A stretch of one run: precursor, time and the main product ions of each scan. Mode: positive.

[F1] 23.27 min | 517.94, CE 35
strong (>30%): 499.96 481.07 499.23 500.94 481.96
medium (5-30%): 498.05 423.95 403.93 399.98 497.32 508.29 502.81 517.79 458.73 487.14 473.10 474.08 471.49 483.11 419.62 493.44 423.00 472.41 385.03 479.82 440.84 403.10 443.21

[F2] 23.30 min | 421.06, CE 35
strong (>30%): 210.06 403.02 404.00
medium (5-30%): 402.37 326.86 377.01 420.77
weak (<5%): 384.57 391.04 359.05 392.54 401.04 387.01 376.17 360.21 377.94 341.25 330.14 307.02 379.42 375.08 385.30 301.07 287.97 315.13 357.03 346.90 380.98

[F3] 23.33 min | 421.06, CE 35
strong (>30%): 210.01 403.02 403.97
medium (5-30%): 402.31 326.88 376.85 384.86 420.88
weak (<5%): 387.00 385.93 375.09 400.90 380.02 348.55 329.95 306.02 315.24 390.37 359.27 178.07 392.25 327.91 288.06 344.78 347.31 404.92 341.11 393.15

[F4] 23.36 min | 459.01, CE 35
strong (>30%): 382.92 351.97 441.12 339.13
medium (5-30%): 442.04 250.01 440.46 400.90 364.93 438.97 331.03 422.95 414.80 281.02 458.83
weak (<5%): 413.24 232.05 350.11 449.05 429.05 344.78 449.95 431.04 386.05 384.88 338.34 365.99 359.23

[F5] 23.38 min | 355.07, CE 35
strong (>30%): 266.99 336.84
medium (5-30%): 284.79 337.75 270.06 354.68
weak (<5%): 325.09 338.52 314.06 260.86 334.83 308.96 318.99 290.04 320.02 269.06 311.10 310.19 326.89 326.24 312.12 346.22 254.31 298.16 281.15 241.29 313.08 240.46

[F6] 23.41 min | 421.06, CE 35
strong (>30%): 209.99 403.00
medium (5-30%): 403.99 402.27 376.87 326.99
weak (<5%): 392.44 307.04 420.70 390.37 400.88 384.82 305.93 178.04 330.12 288.08 379.88 391.20 347.07 315.10 359.09 360.91 332.62 386.82 412.01 314.29 349.03 356.88

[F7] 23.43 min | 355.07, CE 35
strong (>30%): 266.97 337.02
medium (5-30%): 336.34 284.81 354.88 270.09 337.97
weak (<5%): 319.01 334.98 269.06 339.03 325.01 313.89 309.31 260.90 268.08 264.93 240.91 289.97 311.16 319.99 294.99 312.04 327.22 224.18 310.55 326.20 314.77

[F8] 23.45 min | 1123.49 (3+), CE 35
strong (>30%): 1109.11 1105.03 1102.76 1008.55 903.95 1105.93 1097.51 1101.38 1103.44
medium (5-30%): 1218.74 1079.27 1048.50 1108.20 1088.09 1091.67 1086.54 1068.44 798.41 1059.92 1412.66 1098.52 1528.32 1217.59 1060.79 1184.38 1241.48 1090.88 1026.11

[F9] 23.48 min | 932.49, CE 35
strong (>30%): 914.72 913.91 902.70 888.63 817.89
medium (5-30%): 896.51 895.25 915.64 895.90 901.87 913.13 884.56 911.48 897.49 878.63 899.73 758.69 871.64 741.48 795.87 910.38 887.81 912.44 872.74 898.76 818.93 900.82 885.98

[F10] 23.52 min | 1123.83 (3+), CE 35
strong (>30%): 1109.19 1105.76 1103.05 1105.00 904.04 1079.52
medium (5-30%): 1103.73 1093.50 1101.66 1369.34 1099.49 1100.20 1063.80 1094.85 1078.75 1049.45 1086.99 975.11 1033.40 1389.38 851.95 1089.31 1526.89 1497.87 1090.89 1511.63 1401.80 1370.34

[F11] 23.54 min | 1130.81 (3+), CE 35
strong (>30%): 1110.66 1116.72 1100.75 1112.72
medium (5-30%): 1094.33 1116.06 1114.94 1108.47 1016.11 1092.23 1102.19 1053.08 1032.15 1068.78 1058.32 1106.25 1109.17 1099.47 962.81 1105.41 1113.80 1016.78 1059.97 1313.17 1070.38 1093.13 1104.80 951.41

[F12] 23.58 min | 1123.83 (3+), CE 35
strong (>30%): 1109.14 1103.44 1105.84 1105.07 1102.53
medium (5-30%): 861.07 1043.51 1107.44 1099.82 1097.28 1093.30 1339.77 1387.01 1058.34 1109.89 1106.75 1095.47 1088.25 1079.71 976.85 992.02 1393.47 1048.73 1009.01 1210.43 893.19 1089.35 1104.07

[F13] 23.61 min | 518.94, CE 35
strong (>30%): 500.96 498.97 500.05
medium (5-30%): 483.03 489.32 498.06 474.98 481.07 482.01 502.17 473.95 424.90 399.90 405.09 473.09 404.11 401.17 472.01 424.18 459.06 491.72 510.38 518.86 488.63
weak (<5%): 412.96 427.15 358.88 443.01

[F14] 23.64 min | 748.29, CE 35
strong (>30%): 731.34 473.30 730.40 505.18
medium (5-30%): 358.27 729.63 456.27 341.17 713.31 487.16 244.14 460.11 477.27 391.10 633.81 725.58 276.07 602.22 703.44 726.45 488.09 657.33 714.31 711.76 585.27 702.55 712.60 470.11

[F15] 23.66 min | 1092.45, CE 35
strong (>30%): 1074.47 1075.48 1001.52 832.35 473.28 849.34 861.46 1057.50 748.46 358.29
medium (5-30%): 505.09 814.45 588.35 717.24 735.15 618.24 831.43 741.06 730.75 983.48 1073.43 760.20 844.47 620.17 946.25 341.27 504.17 1056.64

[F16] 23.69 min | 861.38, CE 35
strong (>30%): 473.29 618.21 843.59 601.26 844.59 770.42 588.30 826.34 358.17 842.80 341.29 600.43
medium (5-30%): 456.11 529.13 748.40 505.28 571.37 504.33 583.15 486.14 391.12 746.73 590.31 553.13 487.23 458.33 715.30 573.37

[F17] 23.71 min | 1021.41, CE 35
strong (>30%): 1004.46 1003.72
medium (5-30%): 930.49 1002.83
weak (<5%): 473.30 358.22 986.51 778.35 906.37 748.45 949.39 505.31 760.36 761.25 664.14 434.22 646.10 341.22 977.47 670.34 987.45 743.32 588.39 858.35 913.44 733.29 985.50 730.70

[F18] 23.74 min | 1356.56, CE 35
strong (>30%): 1338.61 1339.64 1265.53 1113.37
medium (5-30%): 1092.47 999.44 748.29 473.22 1095.34 1321.56 1078.42 1337.87 1021.43 861.46 1096.40 981.34 1004.49 1312.32 588.29 884.24 1320.60 1247.39 963.33 731.32 1277.58 1003.78 751.39 866.18

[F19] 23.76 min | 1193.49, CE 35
strong (>30%): 1175.51 1176.53 1149.40 933.44 1102.42 1021.40 950.22 473.38
medium (5-30%): 1158.49 588.35 748.33 915.31 861.43 358.30 932.30 1004.60 1003.86 1084.39 703.33 836.40 549.26 818.36 778.36 664.50 887.16 731.49 618.25 905.56

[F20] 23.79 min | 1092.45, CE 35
strong (>30%): 1075.40 1074.47 1001.37 832.32 473.23 849.24 861.40 358.21 748.41 1057.48 505.14
medium (5-30%): 1073.64 831.37 735.29 814.19 717.26 618.22 731.37 620.16 588.34 341.12 844.33 804.29 504.27 760.26 689.36 713.32 391.16

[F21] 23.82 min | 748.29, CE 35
strong (>30%): 731.30 473.27 730.43 505.16
medium (5-30%): 358.28 729.61 341.22 244.22 456.32 487.27 713.36 460.17 391.13 477.26 276.10 488.30 585.23 657.30 226.18 633.98 725.22 602.34 726.14 711.58 712.44 714.41 716.50
weak (<5%): 470.16

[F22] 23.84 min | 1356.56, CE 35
strong (>30%): 1338.69 1339.74 1265.56
medium (5-30%): 1113.52 1092.43 999.43 1338.02 473.40 1095.30 1096.39 1021.59 1004.44 861.37 1312.70 1078.38 748.56 588.21 1321.35 731.18 981.38 751.37 1303.39 884.47 1193.45 866.28 1320.41 1077.47 953.21

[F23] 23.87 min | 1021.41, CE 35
strong (>30%): 1004.50
medium (5-30%): 1003.61 473.35
weak (<5%): 930.51 1002.66 906.39 778.31 986.47 760.27 748.45 358.19 949.61 664.33 761.29 434.12 341.18 731.25 985.27 999.37 743.38 987.51 588.20 858.32 504.66 913.46 948.94 505.37 670.19

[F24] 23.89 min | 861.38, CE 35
strong (>30%): 843.20 473.25 618.29 601.19 844.48 588.36
medium (5-30%): 770.33 358.19 826.38 341.16 458.17 746.51 600.26 529.22 505.26 456.31 748.42 583.24 571.19 504.22 555.21 825.65 573.33 590.20 816.41 747.52 731.22 389.21

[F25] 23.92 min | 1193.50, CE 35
strong (>30%): 1175.49 1149.40 933.16 1102.49 1176.47 1021.48 473.28
medium (5-30%): 588.37 950.08 818.30 664.25 1158.48 861.46 748.45 1004.51 358.34 800.41 836.29 549.23 618.18 1174.22 914.87 1157.52 913.55 773.49 713.29 1003.66 778.41

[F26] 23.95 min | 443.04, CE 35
strong (>30%): 265.98 426.04 199.96 265.00
medium (5-30%): 425.05 323.05 336.03 231.99 424.15 155.96
weak (<5%): 234.01 383.85 177.99 348.94 352.15 406.86 334.01 267.02 398.94 292.09 408.04 427.10 282.14 351.09 382.01 368.97 355.20 423.55

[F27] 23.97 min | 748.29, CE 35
strong (>30%): 731.32 473.21 730.33 505.16
medium (5-30%): 358.25 244.13 713.24 456.39 729.71 487.10 341.34 657.33 488.25 391.10 477.26 702.12 460.25 711.99 634.01 276.15 585.20 602.27 702.98 226.18
weak (<5%): 669.28 373.23 717.23 728.92

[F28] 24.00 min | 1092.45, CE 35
strong (>30%): 1074.52 1075.57 832.32 1001.60 473.22 849.24 861.39 748.24
medium (5-30%): 505.22 358.28 735.24 1057.63 717.21 831.24 1056.94 1073.32 588.33 618.27 814.41 549.40 1000.92 689.37 731.39 983.40 946.38 844.28 559.15 713.18

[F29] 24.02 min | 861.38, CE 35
strong (>30%): 843.30 473.25 618.24 601.25 844.37 826.34 770.38 588.32 358.29 746.81
medium (5-30%): 600.41 842.35 341.21 529.17 505.19 571.40 555.02 456.37 553.18 715.33 391.03 458.21 583.08 590.25 825.04 504.21 244.22 274.17

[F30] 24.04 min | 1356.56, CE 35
strong (>30%): 1338.53 1339.63
medium (5-30%): 1092.49 1113.33 1265.58 999.29 473.20 1096.32 1312.41 1078.37 748.47 861.56 981.30 1095.25 1321.55 731.32 1021.68 588.29 1004.38 1277.50 664.14 1247.47 549.17 590.97 1320.60 1294.65 884.38
weak (<5%): 1060.42

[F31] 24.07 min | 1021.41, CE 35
strong (>30%): 1004.39
medium (5-30%): 1003.54 473.26 1002.64 930.42
weak (<5%): 778.14 358.29 748.35 906.39 505.00 760.32 949.54 986.60 999.22 761.34 664.24 985.93 913.51 743.34 977.29 434.22 987.53 588.52 884.55 549.15 646.11 487.38 984.85

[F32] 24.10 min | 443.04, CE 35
strong (>30%): 266.02 426.03 200.08
medium (5-30%): 265.01 425.01 323.06 336.09 423.98 232.05 156.01
weak (<5%): 178.08 383.94 234.06 407.07 334.00 399.02 266.95 426.98 408.16 355.11 352.01 398.02 327.14 385.01 348.97 368.11 371.21 406.20

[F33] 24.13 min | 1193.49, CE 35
strong (>30%): 1149.43 1175.53 933.39 1176.50 1102.53 1021.45 1004.52 1174.62 748.34 473.30
medium (5-30%): 950.23 861.20 664.30 1158.40 915.37 844.34 778.30 836.30 932.32 588.21 1157.42 505.33 358.19 1047.62 734.96 731.26 504.55 456.24

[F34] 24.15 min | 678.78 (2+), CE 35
strong (>30%): 748.26 861.46 1092.48 660.98 1021.55 659.97 669.89 588.42 546.82
medium (5-30%): 633.56 1093.63 358.26 999.34 591.22 648.10 1113.32 564.12 642.92 546.14 473.20 597.28 884.26 318.04 565.01 669.22 511.26 1004.41 496.14

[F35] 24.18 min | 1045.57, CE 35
strong (>30%): 1027.66 1028.68 1001.55 1015.72
medium (5-30%): 1027.00 1009.54 758.42 741.42 1010.45 845.52 997.58 698.45 985.09 634.40 930.58 827.54 983.69 1023.33 1015.03
weak (<5%): 992.57 954.49 521.14 539.24 359.30 1000.27 980.36 991.13 572.57

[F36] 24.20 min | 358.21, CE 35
strong (>30%): 341.19 339.95
medium (5-30%): 147.13 322.14 244.16 130.05
weak (<5%): 129.13 296.08 226.20 313.16 357.86 195.13 323.16 212.11 314.00 330.06 317.00 324.08 305.33 287.97

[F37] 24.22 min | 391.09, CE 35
strong (>30%): 373.05 276.00 374.11 300.10
medium (5-30%): 356.02 328.06 372.34 275.12 259.09 346.07 258.17 282.14 299.43 346.99 354.88 345.19
weak (<5%): 390.78 230.11 241.09 277.04 296.75 347.98 349.92 298.19 310.06 132.97 318.99 362.60

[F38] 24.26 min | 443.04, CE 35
strong (>30%): 265.98 426.01 200.00
medium (5-30%): 264.99 425.14 323.04 336.13 424.18 232.02 156.00
weak (<5%): 233.92 178.05 406.99 349.03 292.16 398.20 308.11 351.01 333.93 383.57 415.00 427.07 352.03 406.02 384.29 267.11 355.02 399.17

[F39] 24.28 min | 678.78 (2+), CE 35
strong (>30%): 748.37 660.94 861.37 1092.42 660.00 1021.35 546.68 669.96
medium (5-30%): 588.41 633.66 473.35 564.40 591.26 999.35 642.92 1113.40 669.29 641.89 358.32 318.08 265.07 1093.38 649.38 659.13 862.47 596.95 632.82 656.42

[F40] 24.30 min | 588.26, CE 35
strong (>30%): 473.30 570.14 571.25 244.23 358.11
medium (5-30%): 569.20 551.98 341.38 226.09 553.08 456.21 442.00 474.58 494.94 542.99 579.22 493.89 533.89 567.82 541.94 551.04 549.80 527.48 560.56
weak (<5%): 490.14 466.26 535.08 543.89

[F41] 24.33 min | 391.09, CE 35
strong (>30%): 373.10 276.08 299.97 374.14
medium (5-30%): 372.33 356.07 328.14 275.26 258.96 258.00 282.06 355.29 346.17 344.91 347.02
weak (<5%): 363.07 319.18 310.24 390.81 349.93 284.16 332.25 296.92 230.26 184.82 285.10 241.07 359.14

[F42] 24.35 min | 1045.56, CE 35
strong (>30%): 1027.54 1028.56 1015.51
medium (5-30%): 1001.72 758.55 1009.48 741.31 1010.62 984.93 998.81 1026.29 802.03 698.32 652.36 930.78 845.47 538.98
weak (<5%): 810.70 1002.91 1011.49 391.32 521.14 979.38 1023.11 1001.07 997.57 983.86 653.49

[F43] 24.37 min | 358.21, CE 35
strong (>30%): 341.21 340.09
medium (5-30%): 147.02 322.10 244.16 130.13
weak (<5%): 339.36 323.03 357.83 313.13 313.99 296.25 195.05 330.20 323.93 212.07 226.22 129.15 270.07 305.62 311.82 184.00

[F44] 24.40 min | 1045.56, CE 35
strong (>30%): 1027.66 1015.60 1028.66
medium (5-30%): 1001.51 1026.74 758.48 1010.54 521.24 1008.82 741.48 845.39 997.67 983.37 1006.25
weak (<5%): 1025.36 984.54 827.53 853.88 539.40 954.19 572.66 912.94 998.69 1014.21 1011.60 1009.83 932.09 383.26

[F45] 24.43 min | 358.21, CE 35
strong (>30%): 341.17 339.93
medium (5-30%): 147.07 322.09 130.15 244.16
weak (<5%): 313.02 314.10 357.88 195.10 316.90 323.17 212.18 296.21 226.13 330.22 311.89 269.06 269.98 315.04 295.20 287.37 286.01 306.23 129.07 263.97

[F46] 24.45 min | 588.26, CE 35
strong (>30%): 473.29 571.19 569.66 358.23 570.33 244.23
medium (5-30%): 341.20 552.13 553.12 579.02 493.85 456.35 226.24 541.94 474.03 551.44 542.64 543.90 566.56 496.62 549.56 567.65 535.30 557.94 560.23 525.08 345.14 556.21

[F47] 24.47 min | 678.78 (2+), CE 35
strong (>30%): 748.33 1092.53 660.17 861.39 661.14 546.86 1021.50 588.34
medium (5-30%): 669.79 563.77 564.71 473.25 633.94 659.20 642.84 632.90 597.39 1093.55 749.40 641.78 318.13 496.13 1113.37 609.20 358.30 656.80 862.44 648.87

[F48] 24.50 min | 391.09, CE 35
strong (>30%): 373.07 276.08 374.14 300.11
medium (5-30%): 328.13 372.34 356.08 258.97 275.30 282.09 258.04 346.15 355.25 390.88 347.02
weak (<5%): 299.47 319.04 345.31 363.14 240.95 348.07 298.31 184.98 370.88 297.05 212.52 277.13 285.07

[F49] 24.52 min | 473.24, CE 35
strong (>30%): 456.19 455.02 244.22 358.24
medium (5-30%): 454.27 226.13 341.15 436.98 378.92 452.88 438.16 429.79 426.90 359.11 428.79 229.99 439.27
weak (<5%): 444.99 420.89 376.77 411.18 209.19 400.90 147.04 394.02 443.19 212.18 446.15

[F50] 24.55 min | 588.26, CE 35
strong (>30%): 570.06 473.41 571.21 244.19 358.17
medium (5-30%): 551.92 472.79 341.35 553.13 494.04 579.02 549.86 557.69 543.01 226.18 568.09 569.17 442.04 556.14 456.34 495.04 525.11 542.11 474.70 579.88 572.48 543.88 425.28

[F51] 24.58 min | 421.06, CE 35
strong (>30%): 210.02 403.00 403.94
medium (5-30%): 402.32 375.24 377.12 326.86 384.88 387.02
weak (<5%): 420.71 330.13 376.32 287.98 292.18 392.98 378.03 385.96 391.27 349.09 347.33 319.95 341.05 306.96 178.09 374.22 380.03 348.32 391.99

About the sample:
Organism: Homo sapiens
Acquired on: Thermo LTQ XL
Study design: In-gel proteomic characterization of pooled exercise-induced sweat to deepen coverage of the sweat protein content. Pooled sweat was separated on two SDS-PAGE gels with different loading (peptide-based vs protein-based), and gel slices were analysed.
Fraction: gel slice 5
Material: sweat
Method: gel loaded with 175ug_Peptide
Treatment: exercise on treadmill
Study: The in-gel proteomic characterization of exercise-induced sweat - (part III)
